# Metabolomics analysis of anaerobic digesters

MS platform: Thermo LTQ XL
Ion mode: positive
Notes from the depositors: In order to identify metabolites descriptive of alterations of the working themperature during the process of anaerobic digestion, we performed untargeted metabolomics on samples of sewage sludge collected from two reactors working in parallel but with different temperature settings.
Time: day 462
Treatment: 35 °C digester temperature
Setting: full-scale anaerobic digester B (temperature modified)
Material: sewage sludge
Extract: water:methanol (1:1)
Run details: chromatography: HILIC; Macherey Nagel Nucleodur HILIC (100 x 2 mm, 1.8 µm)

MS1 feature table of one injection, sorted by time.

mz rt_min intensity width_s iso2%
554.549 0.62 2.1e4 5 -
275.175 0.62 1.9e4 6 -
405.357 0.62 1.8e4 5 -
149.022 0.62 9.2e3 17 -
494.441 0.62 8.9e3 4 -
432.238 0.64 2.5e5 5 -
415.211 0.64 1.8e5 5 -
336.311 0.64 7.3e4 6 -
408.368 0.64 6.0e4 8 -
287.117 0.64 5.9e4 12 -
466.410 0.64 4.6e4 5 -
473.265 0.64 3.7e4 4 -
377.326 0.64 3.4e4 9 -
453.166 0.64 2.1e4 5 -
568.565 0.64 1.3e4 11 -
249.206 0.64 1.0e4 7 -
371.299 0.64 8.0e3 19 -
357.311 0.65 1.3e5 5 -
524.451 0.65 2.4e4 6 -
228.232 0.65 1.9e4 4 -
293.105 0.65 1.5e4 5 -
105.042 0.65 1.5e4 17 -
105.069 0.65 1.3e4 5 -
402.115 0.65 1.3e4 4 -
568.528 0.65 1.3e4 7 -
538.467 0.65 1.2e4 5 -
582.546 0.65 1.1e4 11 -
308.279 0.65 1.1e4 7 -
291.253 0.65 1.1e4 6 -
267.123 0.65 9.6e3 4 -
216.159 0.67 1.1e5 5 -
445.233 0.67 7.8e4 5 -
425.136 0.67 7.4e4 6 -
570.544 0.67 6.1e4 5 -
394.353 0.67 5.0e4 6 -
584.560 0.67 4.0e4 5 -
363.310 0.67 3.4e4 5 -
83.060 0.67 2.1e4 27 -
354.265 0.67 1.6e4 5 -
525.455 0.67 1.4e4 5 -
281.102 0.67 1.4e4 5 -
170.117 0.67 1.4e4 7 -
369.169 0.67 1.4e4 6 -
474.247 0.67 1.3e4 8 -
542.513 0.67 1.3e4 6 -
268.227 0.67 1.0e4 7 -
598.576 0.67 9.7e3 5 -
228.196 0.68 8.0e4 6 -
380.337 0.68 7.0e4 5 -
452.394 0.68 3.6e4 11 -
556.529 0.68 3.5e4 5 -
298.274 0.68 3.1e4 5 -
319.263 0.68 1.2e4 5 -
582.493 0.68 1.0e4 8 -
258.243 0.70 3.4e5 5 -
101.071 0.70 2.3e4 10 -
209.153 0.70 1.3e4 9 -
305.268 0.70 1.3e4 9 -
253.162 0.70 1.1e4 7 -
278.117 0.70 9.6e3 5 -
279.217 0.70 8.0e3 5 -
243.170 0.71 3.6e4 5 -
510.436 0.71 3.2e4 7 -
287.058 0.71 2.5e4 4 -
317.247 0.71 1.7e4 13 -
237.102 0.71 1.5e4 5 -
221.174 0.71 1.2e4 5 -
214.180 0.71 1.1e4 5 -
626.519 0.71 8.8e3 6 -
372.347 0.71 8.5e3 5 -
207.159 0.73 9.3e4 5 -
438.378 0.73 3.8e4 8 -
333.206 0.73 3.8e4 4 -
244.227 0.73 3.8e4 5 -
224.185 0.73 2.7e4 4 -
540.409 0.73 9.2e3 5 -
286.274 0.73 9.2e3 5 -
286.108 0.73 8.8e3 9 -
60.044 0.74 3.2e5 8 -
144.982 0.74 1.0e5 6 -
424.363 0.74 7.9e4 4 -
568.476 0.74 1.7e4 6 -
295.121 0.74 1.7e4 5 -
324.238 0.74 1.4e4 6 -
212.164 0.74 8.5e3 8 -
397.294 0.74 8.2e3 8 -
286.237 0.76 6.2e4 5 -
490.352 0.76 2.0e4 5 -
182.154 0.76 1.6e4 5 -
396.331 0.76 1.3e4 4 -
227.164 0.76 1.1e4 5 -
133.027 0.76 8.4e3 10 -
288.253 0.77 2.5e5 4 -
88.075 0.77 1.8e5 14 -
502.373 0.77 7.7e4 4 -
159.043 0.77 3.7e4 6 -
382.280 0.77 1.7e4 5 -
498.362 0.77 1.3e4 6 -
162.946 0.77 9.3e3 6 -
172.133 0.77 9.1e3 5 -
186.148 0.77 8.4e3 5 -
459.350 0.77 8.2e3 22 -
251.185 0.79 2.1e5 4 -
316.284 0.79 1.0e5 4 -
482.404 0.79 6.7e4 5 -
146.980 0.79 5.9e4 8 -
496.420 0.79 5.2e4 4 -
554.461 0.79 2.3e4 5 -
273.167 0.79 2.1e4 4 -
268.097 0.79 2.0e4 7 -
111.066 0.79 1.9e4 13 -
302.211 0.79 1.8e4 4 -
612.504 0.79 1.8e4 5 -
296.258 0.79 9.7e3 10 -
297.242 0.81 1.7e5 4 -
295.227 0.81 1.5e5 3 -
546.399 0.81 1.1e5 4 -
309.227 0.81 1.1e5 4 -
193.143 0.81 1.1e5 3 -
512.415 0.81 9.5e4 3 -
590.424 0.81 7.0e4 3 -
526.430 0.81 7.0e4 3 -
287.117 0.81 6.4e4 10 -
384.296 0.81 6.3e4 3 -
293.211 0.81 6.0e4 3 -
468.388 0.81 5.7e4 4 -
269.211 0.81 5.6e4 3 -
500.379 0.81 5.0e4 4 -
540.446 0.81 4.3e4 4 -
616.462 0.81 3.9e4 3 -
279.232 0.81 3.7e4 4 -
307.227 0.81 2.5e4 4 -
309.206 0.81 2.1e4 5 -
328.249 0.81 1.4e4 5 -
115.075 0.81 1.0e4 5 -
324.070 0.82 7.7e4 9 -
556.442 0.82 6.1e4 3 -
284.222 0.82 5.8e4 4 -
237.170 0.82 3.9e4 4 -
308.096 0.82 3.5e4 5 -
295.212 0.82 2.8e4 7 -
600.467 0.82 2.8e4 3 -
732.546 0.82 2.8e4 4 -
244.191 0.82 2.4e4 5 -
289.162 0.82 1.7e4 5 -
96.921 0.82 1.5e4 4 -
122.096 0.82 1.3e4 5 -
378.322 0.82 1.3e4 12 -
66.149 0.82 1.1e4 7 -
194.614 0.82 9.6e3 10 -
389.251 0.82 8.5e3 4 -
112.895 0.82 8.2e3 15 -
242.175 0.82 8.2e3 9 -
114.091 0.83 3.0e4 4 -
302.269 0.83 2.2e4 5 -
181.028 0.83 1.8e4 4 -
556.404 0.83 9.4e3 7 -
300.289 0.85 2.9e5 4 -
256.263 0.85 6.5e4 4 -
328.321 0.85 2.8e4 4 -
558.435 0.85 2.8e4 4 -
118.086 0.85 2.8e4 10 -
319.227 0.85 2.3e4 5 -
140.001 0.85 2.1e4 7 -
165.109 0.85 2.0e4 8 -
246.206 0.85 1.7e4 11 -
258.242 0.86 2.4e5 4 -
406.202 0.86 2.3e5 5 -
326.378 0.86 1.2e5 5 -
81.044 0.86 1.1e4 15 -
332.331 0.88 1.9e4 7 -
101.071 0.89 5.6e4 10 -
356.388 0.89 1.8e4 5 -
330.336 0.89 1.7e4 13 -
268.103 0.89 8.8e3 6 -
123.091 0.91 1.5e5 8 -
242.284 0.91 1.4e5 8 -
304.299 0.91 7.1e4 6 -
124.086 0.91 2.0e4 14 -
165.113 0.92 2.2e4 6 -
356.352 0.92 1.4e4 11 -
358.367 0.94 1.6e4 15 -
227.175 0.96 2.1e4 22 -
114.091 0.96 1.8e4 24 -
287.116 1.02 2.8e4 9 -
88.063 1.02 1.6e4 9 -
177.043 1.03 1.0e5 6 -
122.096 1.03 1.2e4 19 -
350.326 1.03 9.0e3 23 -
131.081 1.03 7.9e3 11 -
709.073 1.05 8.9e4 63 -
105.090 1.05 9.0e3 9 -
283.049 1.06 3.7e4 63 -
222.185 1.06 1.2e4 11 -
118.086 1.06 1.1e4 13 -
735.993 1.06 8.8e3 16 -
391.284 1.06 8.0e3 37 -
177.043 1.08 1.4e5 5 -
114.091 1.08 1.4e4 7 -
306.263 1.11 1.9e4 26 -
89.059 1.11 1.1e4 8 -
165.113 1.11 1.0e4 13 -
287.044 1.12 3.3e4 63 -
127.050 1.14 1.6e4 16 -
459.350 1.14 1.3e4 46 -
173.078 1.14 1.1e4 21 -
285.047 1.15 5.7e4 62 -
194.069 1.15 9.6e3 16 -
243.097 1.17 1.6e4 16 -
60.044 1.18 1.9e5 4 -
717.061 1.18 9.4e4 63 -
88.063 1.18 1.8e4 32 -
230.046 1.18 1.4e4 61 -
716.060 1.18 1.2e4 14 -
179.040 1.20 1.4e5 17 -
502.373 1.21 3.6e4 85 -
342.044 1.21 2.9e4 59 -
81.033 1.21 9.3e3 24 -
141.066 1.23 9.5e3 49 -
380.337 1.23 9.4e3 23 -
195.122 1.24 2.8e5 27 -
713.067 1.24 2.0e5 64 -
217.104 1.24 4.1e4 26 -
117.054 1.24 8.1e3 15 -
168.122 1.26 4.7e4 23 -
232.043 1.26 2.1e4 21 -
438.378 1.26 1.8e4 15 -
159.043 1.27 1.2e4 23 -
124.040 1.27 8.2e3 30 -
547.402 1.29 8.1e3 35 -
151.096 1.32 9.3e4 23 -
64.015 1.33 2.2e5 9 -
181.037 1.33 3.2e4 30 -
89.059 1.33 3.1e4 19 -
287.116 1.33 1.9e4 21 -
90.060 1.33 9.1e3 8 -
83.060 1.35 5.9e4 38 -
212.149 1.35 5.0e4 31 -
394.352 1.35 1.3e4 25 -
79.989 1.36 2.3e5 13 -
196.125 1.36 1.5e4 28 -
60.044 1.38 2.2e5 12 -
719.058 1.38 4.0e4 65 -
714.064 1.38 1.3e4 30 -
711.070 1.41 1.7e5 64 -
338.050 1.41 7.5e4 64 -
289.041 1.41 1.2e4 65 -
133.085 1.43 1.7e4 25 -
512.415 1.43 9.2e3 41 -
60.044 1.44 2.3e5 6 -
175.096 1.46 3.9e4 27 -
707.076 1.46 2.2e4 61 -
114.091 1.47 1.6e4 17 -
164.110 1.52 1.7e5 4 -
210.133 1.52 2.1e4 26 -
60.044 1.53 2.6e5 3 -
159.043 1.53 2.2e4 23 -
245.076 1.53 1.0e4 21 -
79.989 1.55 2.6e5 8 -
81.988 1.55 1.8e4 20 -
60.044 1.58 2.4e5 5 -
526.430 1.59 1.2e4 23 -
81.044 1.59 1.1e4 11 -
503.376 1.61 1.4e4 64 -
165.113 1.61 1.1e4 34 -
64.015 1.62 2.8e5 8 -
60.044 1.62 2.8e5 7 -
234.040 1.62 9.8e3 5 -
243.287 1.62 9.3e3 41 -
165.109 1.62 8.3e3 19 -
735.993 1.62 8.0e3 9 -
452.394 1.64 8.8e3 13 -
82.052 1.64 7.9e3 63 -
79.989 1.65 3.4e5 6 -
287.116 1.68 1.8e4 26 -
326.378 1.71 2.0e4 16 -
721.055 1.73 1.5e4 37 -
112.895 1.73 8.7e3 11 -
60.044 1.76 2.8e5 5 -
496.420 1.76 9.0e3 61 -
59.060 1.78 3.9e5 9 -
79.989 1.78 3.2e5 8 -
340.047 1.81 6.0e4 62 -
468.389 1.81 1.0e4 16 -
733.996 1.81 9.5e3 58 -
570.457 1.81 8.9e3 25 -
715.064 1.82 1.5e5 64 -
234.041 1.82 9.7e3 24 -
177.043 1.84 1.5e5 49 -
239.149 1.84 1.1e5 45 -
181.037 1.84 2.9e4 12 -
168.123 1.85 8.4e3 11 -
88.063 1.87 1.1e4 13 -
546.399 1.88 2.2e4 71 -
305.157 1.88 1.2e4 15 -
256.175 1.90 6.0e4 48 -
336.053 1.90 3.4e4 63 -
196.067 1.90 9.6e3 32 -
712.067 1.91 1.5e4 19 -
240.152 1.91 1.3e4 17 -
266.124 1.93 4.2e4 32 -
261.130 1.93 3.7e4 17 -
287.029 1.93 8.7e3 6 -
101.071 1.94 2.4e4 28 -
114.091 1.96 1.2e4 30 -
59.060 1.97 2.7e5 7 -
252.113 1.97 7.9e3 5 -
707.077 2.02 9.9e3 18 -
590.425 2.06 1.0e4 23 -
419.276 2.08 8.3e3 17 -
81.044 2.08 7.9e3 25 -
136.061 2.11 2.0e5 10 -
83.060 2.11 1.6e4 9 -
181.027 2.11 8.7e3 47 -
60.044 2.13 2.6e5 9 -
254.159 2.14 1.9e4 53 -
259.115 2.14 1.1e4 24 -
137.045 2.16 3.5e5 5 -
219.122 2.16 1.6e4 46 -
214.016 2.17 1.1e4 15 -
547.402 2.17 8.3e3 46 -
79.989 2.19 3.7e5 7 -
64.015 2.19 2.8e5 8 -
105.042 2.19 7.9e3 10 -
227.175 2.20 2.8e4 28 -
111.066 2.20 1.4e4 11 -
111.066 2.22 2.6e4 14 -
184.928 2.22 7.9e3 8 -
79.989 2.25 4.3e5 3 -
136.061 2.25 3.0e5 9 -
64.015 2.25 2.8e5 6 -
88.075 2.25 1.5e5 19 -
164.110 2.25 1.3e5 6 -
153.040 2.26 1.1e4 24 -
252.095 2.28 9.2e3 23 -
79.989 2.30 4.2e5 6 -
287.117 2.31 4.8e4 29 -
253.106 2.31 3.5e4 32 -
252.104 2.33 3.8e4 7 -
59.060 2.34 2.2e5 8 -
145.097 2.34 3.9e4 36 -
268.096 2.34 2.3e4 10 -
136.061 2.36 4.1e5 4 -
537.215 2.40 1.2e4 19 -
270.108 2.40 1.0e4 10 -
60.044 2.42 2.3e5 11 -
252.102 2.42 3.2e4 6 -
252.099 2.42 2.1e4 14 -
252.116 2.43 2.8e4 21 -
274.267 2.43 9.0e3 11 -
300.201 2.46 5.9e4 69 -
252.103 2.46 3.5e4 6 -
114.091 2.46 1.2e4 31 -
60.044 2.48 2.9e5 7 -
268.097 2.48 2.0e4 24 -
137.043 2.48 2.0e4 11 -
144.982 2.49 1.3e5 38 -
254.116 2.49 9.3e3 33 -
233.149 2.51 1.3e4 17 -
252.097 2.51 1.2e4 9 -
244.191 2.51 1.2e4 29 -
252.119 2.51 1.2e4 21 -
301.205 2.51 8.8e3 45 -
268.090 2.51 8.5e3 6 -
81.044 2.51 8.2e3 29 -
64.015 2.53 3.5e5 5 -
252.122 2.53 1.2e4 19 -
274.268 2.53 1.0e4 6 -
59.060 2.54 2.7e5 21 -
269.101 2.54 2.8e4 38 -
123.092 2.54 1.2e4 8 -
270.108 2.54 1.1e4 21 -
111.066 2.57 2.3e4 37 -
83.060 2.59 2.8e4 36 -
81.988 2.59 2.1e4 38 -
283.175 2.59 2.1e4 68 -
268.112 2.59 1.7e4 22 -
328.321 2.59 1.6e4 6 -
128.070 2.59 1.1e4 31 -
114.091 2.59 1.0e4 8 -
252.122 2.62 8.3e3 7 -
273.084 2.65 2.3e4 27 -
120.065 2.65 8.4e3 16 -
148.096 2.68 4.6e4 36 -
96.922 2.68 1.2e4 39 -
118.086 2.69 1.3e4 16 -
195.099 2.69 1.1e4 31 -
269.107 2.71 2.2e5 39 -
268.110 2.71 1.9e4 30 -
159.027 2.71 1.4e4 33 -
404.142 2.71 1.2e4 28 -
304.300 2.71 8.3e3 58 -
224.114 2.72 1.2e4 15 -
182.103 2.72 8.5e3 15 -
268.091 2.72 8.0e3 31 -
60.044 2.74 2.8e5 5 -
59.060 2.74 2.7e5 7 -
88.075 2.74 2.1e5 10 -
64.015 2.76 3.3e5 6 -
553.210 2.77 1.4e4 10 -
